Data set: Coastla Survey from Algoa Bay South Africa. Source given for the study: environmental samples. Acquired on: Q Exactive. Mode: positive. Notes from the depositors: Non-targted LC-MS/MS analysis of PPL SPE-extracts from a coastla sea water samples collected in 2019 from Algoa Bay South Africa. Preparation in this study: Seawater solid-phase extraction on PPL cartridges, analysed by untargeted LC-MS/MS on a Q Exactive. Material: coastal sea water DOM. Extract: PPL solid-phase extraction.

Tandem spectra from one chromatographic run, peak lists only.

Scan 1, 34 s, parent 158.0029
78.998 0.259 | 97.008 0.507 | 106.992 1.000 | 111.968 0.101 | 125.002 0.911 | 158.003 0.030

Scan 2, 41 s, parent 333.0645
80.948 0.098 | 82.945 0.036 | 124.898 0.042 | 126.896 0.083 | 127.073 1.000 | 139.073 0.109 | 156.955 0.044 | 187.058 0.026 | 217.069 0.063 | 315.159 0.030

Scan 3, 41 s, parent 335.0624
80.948 0.108 | 82.945 0.035 | 124.898 0.029 | 126.896 0.029 | 127.073 1.000 | 139.073 0.025 | 164.920 0.084 | 203.053 0.021 | 217.069 0.038 | 317.136 0.025 | 317.173 0.025

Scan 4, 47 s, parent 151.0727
82.014 0.126 | 84.056 0.086 | 86.993 0.117 | 100.025 0.530 | 105.004 0.296 | 110.009 0.150 | 118.035 0.084 | 123.014 0.026 | 128.019 1.000 | 146.030 0.088 | 151.073 0.598

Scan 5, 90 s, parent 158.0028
78.998 0.205 | 97.008 0.546 | 98.061 0.048 | 98.097 0.036 | 99.045 0.046 | 106.992 0.918 | 111.969 0.076 | 112.076 0.024 | 113.083 0.038 | 116.071 0.039 | 125.003 1.000 | 140.070 0.026 | 140.143 0.061 | 158.003 0.033

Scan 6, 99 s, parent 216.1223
88.040 0.049 | 97.051 0.054 | 98.055 0.030 | 124.076 0.028 | 125.046 0.025 | 126.055 0.020 | 134.045 0.036 | 139.073 1.000 | 140.068 0.208 | 140.078 0.963 | 151.073 0.457 | 152.076 0.905 | 153.089 0.051 | 154.073 0.325 | 154.093 0.113 | 171.100 0.022 | 172.103 0.056 | 183.099 0.023 | 184.083 0.133 | 184.102 0.146 | 198.148 0.030

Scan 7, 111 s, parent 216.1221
97.051 0.052 | 98.054 0.032 | 139.073 1.000 | 140.075 0.964 | 151.073 0.245 | 152.076 0.472 | 153.088 0.054 | 154.091 0.105 | 171.099 0.025 | 172.103 0.056 | 184.102 0.049

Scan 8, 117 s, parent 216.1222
97.051 0.055 | 98.055 0.033 | 139.073 1.000 | 140.076 0.990 | 151.073 0.199 | 152.076 0.399 | 153.088 0.052 | 154.092 0.108 | 171.099 0.028 | 172.103 0.063 | 184.103 0.039

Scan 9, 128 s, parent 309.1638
127.073 0.237 | 139.073 1.000 | 151.073 0.628 | 171.099 0.140 | 183.099 0.170

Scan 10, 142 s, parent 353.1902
101.060 0.031 | 127.073 0.081 | 139.073 1.000 | 151.073 0.936 | 153.088 0.286 | 163.073 0.048 | 165.088 0.282 | 171.099 0.041 | 183.099 0.444 | 195.099 0.259 | 215.125 0.047 | 227.125 0.056 | 236.104 0.034 | 289.138 0.270 | 321.165 0.041

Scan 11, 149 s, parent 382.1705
82.066 0.042 | 100.076 0.294 | 101.060 0.078 | 102.055 0.042 | 102.092 0.091 | 103.039 0.160 | 116.071 0.048 | 117.055 0.297 | 128.071 0.549 | 138.055 0.043 | 139.073 0.039 | 146.081 0.155 | 160.097 0.072 | 174.113 0.081 | 176.092 0.247 | 190.107 0.214 | 202.107 0.101 | 204.087 0.270 | 204.123 0.085 | 218.102 0.208 | 218.137 0.069 | 220.118 0.430 | 234.133 0.405 | 248.113 0.695 | 262.128 0.397 | 308.170 0.050 | 336.165 0.999 | 382.169 1.000

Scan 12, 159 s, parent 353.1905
117.055 0.027 | 127.073 0.056 | 139.073 1.000 | 151.073 0.856 | 153.088 0.213 | 163.073 0.049 | 165.088 0.214 | 171.099 0.068 | 183.099 0.392 | 191.110 0.028 | 195.099 0.201 | 215.125 0.033 | 218.102 0.022 | 219.106 0.036 | 227.125 0.043 | 279.163 0.023 | 289.138 0.229 | 307.158 0.046 | 321.165 0.033

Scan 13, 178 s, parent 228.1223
84.056 0.021 | 100.112 0.029 | 101.116 0.028 | 151.073 0.405 | 152.077 0.547 | 165.088 0.368 | 166.092 1.000 | 195.099 0.027 | 196.102 0.183 | 198.118 0.054

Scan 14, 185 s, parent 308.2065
83.050 0.015 | 84.081 0.071 | 98.061 0.016 | 101.060 0.013 | 102.092 0.462 | 116.071 0.113 | 120.081 0.023 | 120.102 0.034 | 128.071 0.015 | 131.070 0.030 | 137.071 0.013 | 139.073 0.017 | 152.071 0.020 | 160.133 0.065 | 167.083 0.013 | 174.113 0.039 | 178.144 0.016 | 236.186 0.338 | 247.145 0.023 | 248.133 0.014 | 262.203 0.014 | 276.135 0.019 | 290.145 0.046 | 290.178 0.023 | 290.202 0.016 | 291.134 0.016 | 293.163 0.013 | 308.211 1.000

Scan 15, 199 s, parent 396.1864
82.066 0.053 | 84.081 0.040 | 100.076 0.310 | 100.113 0.034 | 102.092 0.109 | 117.055 0.655 | 128.071 0.541 | 130.086 0.035 | 144.102 0.045 | 146.081 0.030 | 146.118 0.033 | 160.097 0.027 | 172.097 0.024 | 174.112 0.106 | 190.107 0.372 | 216.123 0.065 | 218.102 0.404 | 218.138 0.270 | 234.133 0.987 | 262.128 1.000 | 306.155 0.040 | 322.186 0.167 | 334.186 0.044 | 350.181 0.899 | 396.184 0.798

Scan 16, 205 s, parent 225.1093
163.073 1.000 | 165.088 0.146 | 195.099 0.026

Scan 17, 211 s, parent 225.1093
163.073 1.000 | 165.089 0.133 | 195.099 0.026

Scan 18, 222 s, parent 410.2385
101.060 0.565 | 112.076 0.061 | 113.060 0.078 | 117.055 0.298 | 139.073 0.050 | 146.081 0.072 | 151.073 0.051 | 160.097 0.841 | 186.113 0.077 | 188.128 0.108 | 190.107 0.060 | 218.102 0.144 | 232.154 0.141 | 258.134 0.127 | 262.129 0.044 | 278.160 0.095 | 284.149 0.046 | 288.180 0.064 | 302.160 0.104 | 304.176 0.085 | 306.191 0.061 | 360.202 0.053 | 375.145 0.068 | 378.212 1.000 | 392.230 0.095 | 393.119 0.043 | 393.161 0.067 | 410.242 0.980

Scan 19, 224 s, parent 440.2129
82.066 0.044 | 100.076 0.084 | 112.076 0.049 | 117.055 0.232 | 128.071 0.084 | 146.081 0.259 | 158.081 0.039 | 160.097 0.204 | 172.097 0.067 | 174.112 0.061 | 190.107 0.065 | 218.103 0.062 | 218.139 0.092 | 234.134 0.096 | 262.128 0.105 | 262.164 0.031 | 278.159 0.035 | 292.139 0.123 | 306.155 0.082 | 318.155 0.131 | 336.165 0.044 | 350.181 0.059 | 366.212 0.113 | 394.207 0.169 | 405.160 0.038 | 422.203 0.058 | 423.119 0.033 | 440.210 1.000

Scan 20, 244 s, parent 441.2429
116.071 0.030 | 139.073 0.085 | 141.088 0.035 | 142.086 0.023 | 151.073 0.238 | 153.088 1.000 | 163.073 0.077 | 165.088 0.952 | 177.088 0.069 | 181.083 0.184 | 183.099 0.528 | 193.083 0.043 | 195.099 0.881 | 197.114 0.023 | 207.099 0.041 | 213.109 0.032 | 215.125 0.064 | 225.109 0.030 | 227.125 0.144 | 239.125 0.058 | 241.141 0.021 | 333.165 0.027 | 345.164 0.375 | 377.191 0.030 | 409.218 0.066 | 441.249 0.045

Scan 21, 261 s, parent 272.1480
165.088 0.591 | 166.090 1.000 | 195.099 0.085 | 196.102 0.197 | 242.143 0.021

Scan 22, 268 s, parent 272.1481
165.088 0.708 | 166.091 1.000 | 195.099 0.109 | 196.102 0.249 | 242.143 0.029

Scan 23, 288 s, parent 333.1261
163.072 1.000 | 165.088 0.060 | 177.088 0.098 | 195.098 0.120 | 207.098 0.042 | 225.109 0.329 | 239.124 0.089

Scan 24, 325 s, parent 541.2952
139.073 0.030 | 151.073 0.063 | 163.073 0.400 | 165.088 1.000 | 177.088 0.086 | 195.099 0.839 | 207.099 0.068 | 209.114 0.045 | 239.125 0.344 | 241.141 0.032 | 257.136 0.022 | 271.151 0.050 | 289.162 0.030 | 315.177 0.036 | 541.302 0.024

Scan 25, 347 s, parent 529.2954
151.073 0.063 | 153.088 0.195 | 163.073 0.259 | 165.088 1.000 | 177.088 0.614 | 179.104 0.087 | 181.083 0.047 | 183.099 0.137 | 195.099 0.897 | 197.114 0.048 | 207.099 0.525 | 209.114 0.135 | 211.130 0.060 | 223.130 0.460 | 225.109 0.183 | 227.125 0.047 | 237.109 0.149 | 239.125 0.269 | 241.141 0.107 | 253.140 0.183 | 269.135 0.045 | 271.151 0.068 | 283.151 0.211 | 357.164 0.093 | 389.190 0.045 | 401.190 0.065 | 433.216 0.139 | 497.269 0.054

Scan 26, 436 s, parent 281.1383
105.070 0.375 | 107.086 0.298 | 119.086 0.375 | 133.101 0.464 | 145.101 0.335 | 147.081 0.309 | 147.117 0.321 | 157.101 0.312 | 159.117 0.303 | 161.096 1.000 | 175.112 0.620 | 179.107 0.393 | 185.133 0.300 | 189.091 0.568 | 189.127 0.427 | 203.107 0.873 | 203.143 0.541 | 207.101 0.405 | 217.122 0.377 | 221.117 0.895 | 231.102 0.412 | 231.138 0.511 | 235.133 0.540 | 249.113 0.714 | 249.149 0.334 | 263.128 0.509 | 263.165 0.466 | 281.137 0.993

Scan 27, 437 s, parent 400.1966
119.086 0.375 | 135.080 0.377 | 217.123 0.411 | 231.138 0.351 | 245.117 0.443 | 259.134 0.463 | 263.166 0.439 | 273.150 0.375 | 277.145 0.422 | 287.129 0.451 | 287.165 0.461 | 289.144 0.471 | 291.124 0.397 | 305.140 0.756 | 305.176 0.513 | 315.161 0.465 | 319.155 0.469 | 319.192 0.345 | 323.150 0.448 | 333.134 0.651 | 333.171 0.611 | 337.165 0.452 | 347.187 0.683 | 351.145 0.870 | 351.182 0.478 | 365.160 1.000 | 365.198 0.798 | 383.167 0.548

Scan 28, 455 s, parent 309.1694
109.065 0.269 | 119.086 0.356 | 133.101 0.317 | 145.101 0.273 | 157.101 0.315 | 159.117 0.293 | 161.096 0.372 | 171.117 0.483 | 175.112 0.384 | 185.132 0.339 | 189.091 0.385 | 189.127 0.531 | 203.106 0.393 | 203.143 0.418 | 213.127 0.400 | 217.087 0.266 | 217.122 0.650 | 231.103 0.295 | 231.138 1.000 | 235.133 0.299 | 245.154 0.367 | 249.149 0.562 | 259.133 0.758 | 263.165 0.459 | 273.149 0.299 | 277.144 0.813 | 291.159 0.688 | 309.174 0.574

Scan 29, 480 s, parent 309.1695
105.070 0.242 | 107.086 0.264 | 119.086 0.313 | 121.101 0.233 | 123.081 0.244 | 133.101 0.321 | 145.101 0.278 | 147.080 0.237 | 157.101 0.328 | 161.096 0.385 | 171.117 0.383 | 175.112 0.372 | 185.132 0.339 | 189.091 0.318 | 189.127 0.527 | 199.112 0.283 | 203.106 0.364 | 203.143 0.354 | 213.128 0.348 | 217.122 0.620 | 231.138 1.000 | 235.132 0.283 | 245.154 0.288 | 249.149 0.593 | 259.133 0.631 | 263.165 0.249 | 277.144 0.914 | 291.159 0.510

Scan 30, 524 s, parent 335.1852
95.086 0.314 | 107.086 0.388 | 119.086 0.370 | 121.101 0.371 | 133.101 0.306 | 145.101 0.390 | 159.117 0.354 | 171.117 0.327 | 173.096 0.356 | 187.112 0.391 | 197.133 0.341 | 201.128 0.340 | 215.107 0.428 | 215.143 0.489 | 229.123 0.355 | 229.159 0.432 | 239.143 0.343 | 243.138 0.633 | 257.118 0.394 | 257.154 0.876 | 261.148 0.309 | 275.129 0.387 | 275.165 0.611 | 285.149 0.510 | 289.180 0.433 | 303.159 0.784 | 317.175 0.621 | 335.183 1.000

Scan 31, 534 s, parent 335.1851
81.071 0.317 | 95.086 0.323 | 107.086 0.436 | 119.086 0.386 | 133.101 0.352 | 145.101 0.316 | 159.117 0.327 | 173.096 0.339 | 187.112 0.390 | 197.133 0.366 | 201.127 0.357 | 215.107 0.408 | 215.143 0.457 | 229.123 0.472 | 229.158 0.436 | 239.143 0.316 | 243.100 0.379 | 243.139 0.557 | 257.117 0.317 | 257.154 0.870 | 261.148 0.388 | 275.128 0.339 | 275.164 0.564 | 285.148 0.617 | 289.179 0.451 | 303.159 0.793 | 317.174 0.582 | 335.183 1.000

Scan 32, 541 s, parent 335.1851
107.086 0.385 | 119.086 0.369 | 123.081 0.314 | 133.101 0.382 | 145.101 0.322 | 157.101 0.315 | 159.117 0.525 | 173.096 0.355 | 187.112 0.378 | 197.132 0.367 | 201.127 0.408 | 215.107 0.440 | 215.143 0.519 | 225.127 0.323 | 229.123 0.427 | 229.158 0.428 | 243.100 0.445 | 243.140 0.621 | 257.118 0.327 | 257.154 0.887 | 261.149 0.387 | 275.165 0.642 | 285.149 0.575 | 289.180 0.499 | 303.124 0.337 | 303.159 0.925 | 317.175 0.622 | 335.183 1.000

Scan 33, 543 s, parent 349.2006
81.070 0.459 | 95.086 0.460 | 105.070 0.411 | 107.086 0.580 | 119.086 0.468 | 121.101 0.466 | 133.101 0.525 | 145.101 0.513 | 159.117 0.508 | 161.096 0.405 | 173.096 0.434 | 197.133 0.431 | 201.128 0.442 | 229.122 0.655 | 243.138 0.548 | 243.174 0.399 | 257.117 0.519 | 257.154 0.619 | 271.133 0.546 | 271.169 0.930 | 289.144 0.700 | 289.180 0.629 | 299.164 0.710 | 303.195 0.412 | 317.139 0.593 | 317.175 0.828 | 331.190 0.750 | 349.199 1.000

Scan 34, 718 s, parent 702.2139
91.058 0.811 | 95.086 0.032 | 114.074 0.137 | 131.071 0.033 | 145.086 0.031 | 149.045 0.139 | 167.055 0.275 | 223.064 0.503 | 225.043 0.383 | 227.022 0.076 | 239.095 0.040 | 266.999 0.033 | 268.978 0.191 | 281.051 0.103 | 283.030 0.063 | 285.010 0.671 | 297.082 0.096 | 299.062 0.755 | 303.020 0.103 | 324.986 0.060 | 341.018 0.074 | 342.997 0.060 | 355.070 1.000 | 359.028 0.772 | 371.101 0.279 | 373.081 0.142 | 429.089 0.329 | 445.119 0.066

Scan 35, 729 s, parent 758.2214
81.071 0.034 | 91.058 0.302 | 95.086 0.041 | 109.102 0.039 | 114.074 0.034 | 119.086 0.023 | 121.102 0.026 | 149.045 0.215 | 167.056 0.336 | 221.084 0.110 | 225.043 0.180 | 227.023 0.028 | 239.095 0.220 | 268.978 0.030 | 281.051 0.109 | 283.031 0.049 | 285.010 0.099 | 299.062 1.000 | 303.022 0.029 | 341.019 0.037 | 342.997 0.031 | 344.976 0.170 | 355.070 0.119 | 359.029 0.313 | 415.036 0.097 | 429.089 0.101 | 503.106 0.031

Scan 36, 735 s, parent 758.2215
91.058 0.344 | 114.073 0.043 | 149.045 0.252 | 167.056 0.339 | 221.084 0.110 | 225.043 0.204 | 227.022 0.052 | 239.095 0.259 | 268.978 0.023 | 281.051 0.164 | 283.031 0.061 | 285.010 0.095 | 299.062 1.000 | 324.987 0.027 | 341.018 0.046 | 342.998 0.028 | 344.976 0.153 | 355.070 0.123 | 359.028 0.382 | 415.036 0.132 | 429.089 0.104 | 503.109 0.049

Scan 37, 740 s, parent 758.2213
91.058 0.325 | 114.074 0.056 | 149.045 0.233 | 167.055 0.306 | 190.071 0.020 | 221.084 0.109 | 225.043 0.217 | 227.022 0.049 | 239.095 0.238 | 268.978 0.020 | 281.051 0.158 | 283.030 0.055 | 285.010 0.097 | 299.062 1.000 | 322.076 0.030 | 324.987 0.031 | 341.016 0.043 | 342.997 0.037 | 344.976 0.146 | 355.069 0.131 | 359.028 0.385 | 415.037 0.110 | 429.089 0.093 | 503.106 0.047

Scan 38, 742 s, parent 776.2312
91.058 0.581 | 114.074 0.103 | 149.045 0.165 | 167.055 0.218 | 221.085 0.025 | 223.063 0.302 | 225.043 0.250 | 227.022 0.071 | 239.095 0.052 | 267.000 0.023 | 268.978 0.151 | 281.051 0.128 | 283.030 0.072 | 285.009 0.508 | 297.083 0.073 | 299.062 0.920 | 303.020 0.102 | 324.986 0.041 | 341.018 0.054 | 342.998 0.051 | 344.976 0.035 | 355.070 1.000 | 359.028 0.601 | 371.101 0.251 | 373.080 0.126 | 415.034 0.045 | 429.088 0.222 | 445.119 0.053

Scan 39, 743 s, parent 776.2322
75.027 0.028 | 91.058 0.616 | 114.074 0.089 | 149.045 0.159 | 167.055 0.230 | 223.064 0.295 | 225.043 0.261 | 227.022 0.036 | 239.094 0.059 | 267.000 0.026 | 268.978 0.140 | 281.051 0.126 | 283.031 0.062 | 285.010 0.571 | 297.081 0.072 | 299.062 0.833 | 303.020 0.094 | 324.986 0.027 | 341.017 0.059 | 342.997 0.031 | 344.976 0.059 | 355.070 1.000 | 359.029 0.559 | 371.101 0.253 | 373.080 0.101 | 415.037 0.050 | 429.089 0.220 | 445.118 0.048

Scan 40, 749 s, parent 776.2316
91.058 0.672 | 95.086 0.037 | 114.074 0.132 | 145.101 0.028 | 149.045 0.190 | 167.055 0.243 | 223.063 0.340 | 225.043 0.319 | 227.023 0.085 | 239.095 0.056 | 268.978 0.232 | 281.051 0.136 | 283.031 0.068 | 285.009 0.641 | 297.082 0.076 | 299.062 0.932 | 303.020 0.117 | 324.986 0.045 | 341.016 0.098 | 342.999 0.044 | 344.976 0.047 | 355.070 1.000 | 359.028 0.688 | 371.100 0.251 | 373.082 0.128 | 415.035 0.048 | 429.088 0.230 | 445.119 0.060

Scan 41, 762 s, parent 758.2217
81.071 0.025 | 91.058 0.286 | 95.086 0.036 | 109.102 0.024 | 114.074 0.058 | 149.045 0.231 | 167.055 0.326 | 221.085 0.098 | 225.043 0.205 | 227.023 0.054 | 239.095 0.260 | 259.154 0.056 | 268.979 0.027 | 281.051 0.122 | 283.030 0.063 | 285.010 0.088 | 299.062 1.000 | 313.273 0.148 | 324.986 0.025 | 341.018 0.033 | 342.997 0.041 | 344.976 0.151 | 355.070 0.126 | 359.029 0.365 | 415.036 0.130 | 429.089 0.086 | 497.386 0.055 | 503.107 0.050

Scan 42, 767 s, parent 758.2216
91.058 0.323 | 114.074 0.045 | 125.096 0.027 | 149.045 0.189 | 167.055 0.319 | 221.084 0.101 | 225.043 0.180 | 227.023 0.045 | 239.095 0.217 | 259.153 0.048 | 268.978 0.027 | 281.051 0.131 | 283.029 0.052 | 285.010 0.096 | 299.062 1.000 | 313.273 0.095 | 324.986 0.021 | 341.018 0.044 | 342.998 0.037 | 344.977 0.126 | 355.070 0.122 | 359.028 0.357 | 415.037 0.110 | 418.995 0.021 | 429.089 0.107 | 497.385 0.037 | 503.107 0.050

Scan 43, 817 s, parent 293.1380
107.086 0.280 | 119.086 0.354 | 121.102 0.278 | 131.086 0.355 | 133.101 0.338 | 135.081 0.322 | 145.101 0.466 | 159.081 0.298 | 159.117 0.401 | 173.096 0.530 | 173.133 0.411 | 187.112 0.547 | 201.127 0.383 | 205.122 0.340 | 215.107 0.590 | 215.143 0.398 | 229.122 0.394 | 233.117 0.528 | 233.154 0.472 | 247.132 0.481 | 247.169 0.373 | 257.117 0.288 | 257.153 0.288 | 261.112 0.326 | 261.147 0.347 | 275.129 0.633 | 275.165 0.568 | 293.142 1.000

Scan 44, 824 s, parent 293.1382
95.086 0.270 | 119.086 0.260 | 133.101 0.303 | 145.101 0.413 | 159.081 0.267 | 159.117 0.487 | 161.096 0.264 | 173.097 0.498 | 173.133 0.393 | 177.091 0.317 | 187.112 0.593 | 187.148 0.292 | 191.107 0.303 | 201.127 0.361 | 205.123 0.269 | 215.107 0.527 | 215.142 0.409 | 219.137 0.285 | 229.123 0.513 | 233.116 0.627 | 233.152 0.490 | 247.131 0.387 | 247.169 0.354 | 257.155 0.277 | 261.149 0.308 | 275.130 0.493 | 275.164 0.505 | 293.142 1.000

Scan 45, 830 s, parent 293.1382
95.086 0.276 | 107.086 0.287 | 121.065 0.296 | 135.081 0.257 | 145.101 0.405 | 159.080 0.346 | 159.117 0.477 | 173.096 0.464 | 173.132 0.323 | 187.112 0.652 | 187.149 0.253 | 191.107 0.258 | 201.127 0.428 | 205.122 0.320 | 215.107 0.528 | 215.143 0.377 | 219.137 0.308 | 229.123 0.340 | 233.116 0.539 | 233.153 0.451 | 247.132 0.462 | 247.169 0.321 | 257.117 0.254 | 261.115 0.251 | 261.149 0.272 | 275.129 0.516 | 275.165 0.517 | 293.142 1.000

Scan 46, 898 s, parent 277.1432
105.070 0.202 | 135.081 0.189 | 143.085 0.262 | 145.101 0.197 | 157.101 0.314 | 161.096 0.314 | 171.117 0.380 | 175.112 0.196 | 185.096 0.192 | 189.090 0.242 | 189.127 0.290 | 193.050 0.308 | 199.111 0.369 | 203.107 0.358 | 203.143 0.190 | 212.947 0.277 | 213.128 0.189 | 217.086 0.220 | 217.122 0.660 | 230.957 0.253 | 231.102 0.195 | 231.138 0.524 | 235.169 0.207 | 245.118 0.198 | 259.098 0.256 | 259.132 0.493 | 259.169 0.204 | 277.146 1.000
